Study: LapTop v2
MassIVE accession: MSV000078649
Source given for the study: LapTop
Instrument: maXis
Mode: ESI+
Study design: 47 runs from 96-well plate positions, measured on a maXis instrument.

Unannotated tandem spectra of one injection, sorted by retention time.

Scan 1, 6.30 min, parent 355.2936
{"mz": [72.0965, 137.0971, 161.9996, 166.9471, 170.0602, 207.0944, 233.7360, 261.0630, 291.1138, 353.2576],
 "abundance": [619, 632, 695, 569, 645, 607, 708, 645, 708, 999]}

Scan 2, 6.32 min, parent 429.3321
{"mz": [118.0371, 145.0993, 149.1078, 161.0621, 179.1780, 229.1107, 278.9277, 323.2767, 339.2946, 405.0675],
 "abundance": [965, 880, 897, 982, 897, 915, 932, 932, 915, 999]}

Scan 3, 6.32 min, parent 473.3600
{"mz": [107.0877, 109.0986, 137.0948, 157.1017, 176.0611, 201.1707, 230.0688, 267.1938, 399.2611, 429.2972],
 "abundance": [864, 730, 640, 628, 707, 617, 662, 741, 662, 999]}

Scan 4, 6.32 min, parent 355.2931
{"mz": [129.0733, 130.0693, 143.9017, 194.0981, 210.0381, 227.1523, 259.0812, 318.2017, 326.1326, 353.2577],
 "abundance": [794, 999, 955, 691, 735, 779, 691, 632, 779, 588]}

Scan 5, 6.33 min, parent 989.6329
{"mz": [184.0734, 209.1255, 347.0829, 439.3220, 489.3088, 497.3027, 659.3598, 681.4617, 733.3578, 985.5865],
 "abundance": [529, 562, 490, 476, 999, 768, 794, 496, 794, 470]}

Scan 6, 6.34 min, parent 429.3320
{"mz": [145.1185, 151.0787, 159.0719, 189.0419, 191.1064, 208.1230, 209.1686, 242.9705, 252.1913, 367.2133],
 "abundance": [967, 870, 870, 822, 822, 999, 902, 822, 838, 838]}

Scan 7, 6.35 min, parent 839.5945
{"mz": [109.0988, 161.1007, 184.0743, 313.2759, 511.3411, 752.5152, 777.4465, 832.4645, 836.4843, 837.5294],
 "abundance": [643, 643, 999, 605, 575, 697, 545, 545, 818, 863]}

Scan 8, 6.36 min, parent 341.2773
{"mz": [105.0326, 142.0754, 161.0695, 163.0733, 184.8439, 187.1219, 197.0067, 219.2292, 224.9785, 233.1951],
 "abundance": [863, 530, 777, 999, 518, 579, 518, 518, 530, 604]}

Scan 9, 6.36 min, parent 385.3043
{"mz": [100.9935, 173.8727, 185.1414, 243.1286, 243.9727, 247.0231, 253.1585, 270.1795, 289.1694, 301.1020],
 "abundance": [999, 830, 745, 880, 948, 813, 779, 914, 863, 830]}

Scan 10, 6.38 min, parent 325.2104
{"mz": [143.0918, 206.1284, 207.0516, 234.1225, 243.1164, 269.1341, 291.2362, 307.2723, 308.1514, 312.1086],
 "abundance": [233, 214, 257, 309, 200, 999, 271, 243, 214, 205]}

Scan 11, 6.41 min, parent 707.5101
{"mz": [125.0588, 165.0871, 184.0709, 291.1873, 355.2818, 365.2729, 519.3553, 573.3683, 704.4620, 705.4179],
 "abundance": [493, 337, 628, 392, 611, 354, 333, 320, 337, 999]}

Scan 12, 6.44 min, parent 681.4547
{"mz": [95.0852, 184.0726, 209.0793, 227.1275, 352.2580, 493.3354, 677.4529, 678.4103, 678.4661, 679.4291],
 "abundance": [443, 860, 599, 651, 421, 582, 404, 430, 795, 999]}

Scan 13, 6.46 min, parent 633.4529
{"mz": [125.0209, 279.1802, 317.1774, 318.1825, 337.1925, 346.2431, 373.2399, 630.3986, 630.4362, 631.4215],
 "abundance": [471, 521, 865, 528, 626, 464, 492, 464, 619, 999]}

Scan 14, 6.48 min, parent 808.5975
{"mz": [107.0827, 125.0023, 153.0873, 184.0735, 355.2796, 369.2551, 383.1944, 650.4357, 791.5339, 805.4678],
 "abundance": [70, 200, 68, 999, 65, 67, 100, 67, 83, 85]}

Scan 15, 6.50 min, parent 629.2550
{"mz": [119.0843, 151.1093, 155.0832, 177.1237, 185.1295, 261.1100, 317.1785, 333.1662, 409.1264, 441.3354],
 "abundance": [537, 543, 432, 409, 409, 695, 567, 467, 999, 537]}

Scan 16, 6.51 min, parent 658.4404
{"mz": [107.0854, 150.1003, 167.1052, 171.0993, 407.3354, 473.3564, 474.3705, 490.2844, 655.4489, 656.4034],
 "abundance": [543, 538, 999, 516, 604, 516, 527, 521, 763, 664]}

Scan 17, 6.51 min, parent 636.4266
{"mz": [311.2596, 317.1735, 337.1133, 346.2418, 435.3228, 621.4095, 633.3324, 633.4290, 634.3275, 634.4314],
 "abundance": [290, 618, 367, 271, 309, 224, 610, 999, 468, 796]}

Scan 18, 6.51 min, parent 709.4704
{"mz": [93.0677, 125.0921, 190.1035, 313.2770, 451.3123, 455.2274, 528.4262, 705.4620, 706.4310, 707.4900],
 "abundance": [69, 72, 92, 65, 63, 70, 66, 70, 69, 999]}

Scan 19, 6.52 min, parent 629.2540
{"mz": [131.0836, 159.0814, 163.1102, 187.1492, 261.1075, 317.1707, 319.1922, 409.1259, 435.3214, 625.4026],
 "abundance": [334, 381, 509, 369, 999, 533, 327, 953, 358, 381]}

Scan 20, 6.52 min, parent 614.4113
{"mz": [137.1321, 201.1284, 225.1646, 319.2260, 352.2603, 423.3354, 435.3256, 531.3904, 612.3798, 612.4150],
 "abundance": [672, 672, 638, 680, 663, 638, 999, 907, 806, 722]}

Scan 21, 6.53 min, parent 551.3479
{"mz": [147.1172, 167.0371, 171.0966, 263.1654, 411.3715, 491.3134, 492.3147, 548.3596, 549.3687, 549.4302],
 "abundance": [440, 405, 565, 333, 369, 410, 428, 719, 999, 357]}

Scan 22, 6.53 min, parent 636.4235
{"mz": [107.0861, 167.1022, 317.1728, 319.1889, 633.3228, 633.4266, 633.5414, 634.3326, 634.3513, 634.4258],
 "abundance": [227, 219, 578, 216, 805, 999, 208, 300, 246, 661]}

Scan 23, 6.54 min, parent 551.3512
{"mz": [131.0827, 155.0570, 166.0926, 261.0847, 321.1512, 365.6678, 491.3120, 493.3263, 548.3633, 549.3773],
 "abundance": [146, 148, 172, 148, 143, 146, 268, 190, 156, 999]}

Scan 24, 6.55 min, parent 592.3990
{"mz": [171.1043, 293.1837, 551.3328, 552.3307, 552.3897, 553.3424, 589.3135, 589.3860, 589.4194, 590.3856],
 "abundance": [102, 90, 999, 521, 129, 116, 97, 197, 164, 140]}

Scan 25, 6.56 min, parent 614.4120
{"mz": [143.1012, 219.1438, 325.2084, 355.2801, 388.2523, 417.1714, 417.3137, 611.3978, 611.4464, 612.3912],
 "abundance": [631, 727, 631, 551, 600, 592, 687, 631, 999, 839]}

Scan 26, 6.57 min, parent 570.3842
{"mz": [168.1183, 184.0715, 227.1289, 291.2224, 421.3166, 523.3171, 527.3320, 567.3800, 568.3619, 568.3926],
 "abundance": [271, 267, 353, 258, 323, 263, 301, 999, 461, 517]}

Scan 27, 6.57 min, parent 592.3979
{"mz": [161.1352, 257.2025, 267.1525, 311.2596, 551.3321, 552.3317, 553.3447, 554.3513, 589.3805, 590.3763],
 "abundance": [209, 215, 236, 289, 774, 397, 999, 228, 638, 533]}

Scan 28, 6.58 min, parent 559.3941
{"mz": [166.0977, 193.1178, 227.1267, 311.2568, 313.2606, 421.3166, 454.7987, 555.8752, 556.3398, 557.3544],
 "abundance": [253, 327, 245, 238, 238, 241, 238, 379, 297, 999]}

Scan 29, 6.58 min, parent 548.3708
{"mz": [135.1215, 177.0813, 202.0318, 211.1463, 347.2228, 491.3121, 508.3542, 545.3426, 545.3855, 546.3455],
 "abundance": [173, 180, 175, 229, 224, 191, 219, 999, 394, 764]}

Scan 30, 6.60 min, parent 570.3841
{"mz": [105.0667, 119.0894, 125.0942, 153.0946, 167.1142, 312.2509, 526.3264, 567.3591, 567.9285, 568.3581],
 "abundance": [327, 303, 317, 294, 294, 294, 327, 999, 289, 336]}
